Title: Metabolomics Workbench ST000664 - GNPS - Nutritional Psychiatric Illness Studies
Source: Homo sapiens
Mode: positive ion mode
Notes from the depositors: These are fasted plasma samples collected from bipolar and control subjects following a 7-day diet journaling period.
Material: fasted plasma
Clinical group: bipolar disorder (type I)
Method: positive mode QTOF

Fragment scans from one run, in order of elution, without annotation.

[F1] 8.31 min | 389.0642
| m/z | rel. int. |
|---|---|
| 195.036 | 100 |
| 116.968 | 29 |
| 371.053 | 23 |
| 389.065 | 5 |
| 134.979 | 4 |

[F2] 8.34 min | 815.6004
| m/z | rel. int. |
|---|---|
| 184.073 | 100 |
| 797.689 | 23 |
| 813.078 | 12 |
| 125.000 | 7 |

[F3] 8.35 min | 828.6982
| m/z | rel. int. |
|---|---|
| 828.695 | 100 |
| 184.073 | 19 |
| 810.678 | 16 |
| 648.628 | 6 |
| 630.615 | 4 |
| 815.695 | 3 |
| 264.270 | 2 |
| 185.077 | 2 |
| 816.703 | 2 |
| 817.702 | 2 |
| 818.708 | 2 |
| 632.635 | 1 |
| 770.613 | 1 |
| 618.620 | 1 |

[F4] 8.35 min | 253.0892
| m/z | rel. int. |
|---|---|
| 195.037 | 100 |
| 116.969 | 67 |
| 59.063 | 44 |
| 253.092 | 10 |
| 134.979 | 5 |

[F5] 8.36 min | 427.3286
| m/z | rel. int. |
|---|---|
| 427.327 | 100 |
| 418.322 | 26 |
| 162.947 | 12 |
| 264.270 | 10 |
| 222.019 | 6 |
| 418.827 | 3 |
| 118.922 | 3 |
| 240.030 | 2 |
| 136.931 | 2 |
| 184.077 | 1 |
| 86.098 | 1 |
| 376.401 | 1 |
| 180.963 | 1 |

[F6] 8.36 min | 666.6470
| m/z | rel. int. |
|---|---|
| 666.643 | 100 |
| 648.623 | 19 |
| 631.568 | 11 |
| 630.609 | 6 |
| 59.063 | 6 |
| 311.292 | 5 |
| 369.348 | 5 |
| 282.278 | 3 |
| 337.274 | 3 |
| 264.269 | 2 |
| 606.981 | 2 |
| 649.538 | 2 |
| 300.290 | 1 |
| 590.601 | 1 |
| 618.623 | 1 |
| 262.250 | 1 |
| 262.264 | 1 |

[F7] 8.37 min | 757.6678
| m/z | rel. int. |
|---|---|
| 757.662 | 100 |
| 184.075 | 10 |
| 59.062 | 9 |
| 361.280 | 2 |
| 282.276 | 1 |
| 313.276 | 1 |
| 552.547 | 1 |
| 341.303 | 1 |
| 313.287 | 1 |
| 282.293 | 1 |
| 185.076 | 1 |
| 699.586 | 1 |

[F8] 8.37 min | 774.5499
| m/z | rel. int. |
|---|---|
| 633.638 | 100 |
| 427.252 | 36 |
| 184.073 | 36 |
| 331.286 | 31 |
| 615.634 | 30 |
| 313.274 | 15 |
| 756.643 | 12 |
| 632.636 | 12 |
| 713.611 | 9 |
| 757.519 | 7 |
| 392.382 | 6 |
| 756.672 | 5 |
| 774.540 | 5 |
| 455.356 | 4 |

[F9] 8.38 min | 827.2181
| m/z | rel. int. |
|---|---|
| 816.702 | 100 |
| 815.699 | 98 |
| 184.074 | 51 |
| 778.602 | 36 |
| 779.612 | 29 |
| 654.615 | 17 |
| 655.618 | 12 |

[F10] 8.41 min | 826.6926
| m/z | rel. int. |
|---|---|
| 815.698 | 100 |
| 184.074 | 45 |
| 778.605 | 26 |
| 654.616 | 14 |
| 816.703 | 6 |

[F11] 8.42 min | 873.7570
| m/z | rel. int. |
|---|---|
| 815.698 | 100 |
| 184.073 | 16 |
| 873.751 | 14 |

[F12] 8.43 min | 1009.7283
| m/z | rel. int. |
|---|---|
| 815.699 | 100 |
| 1009.728 | 23 |
| 184.074 | 13 |
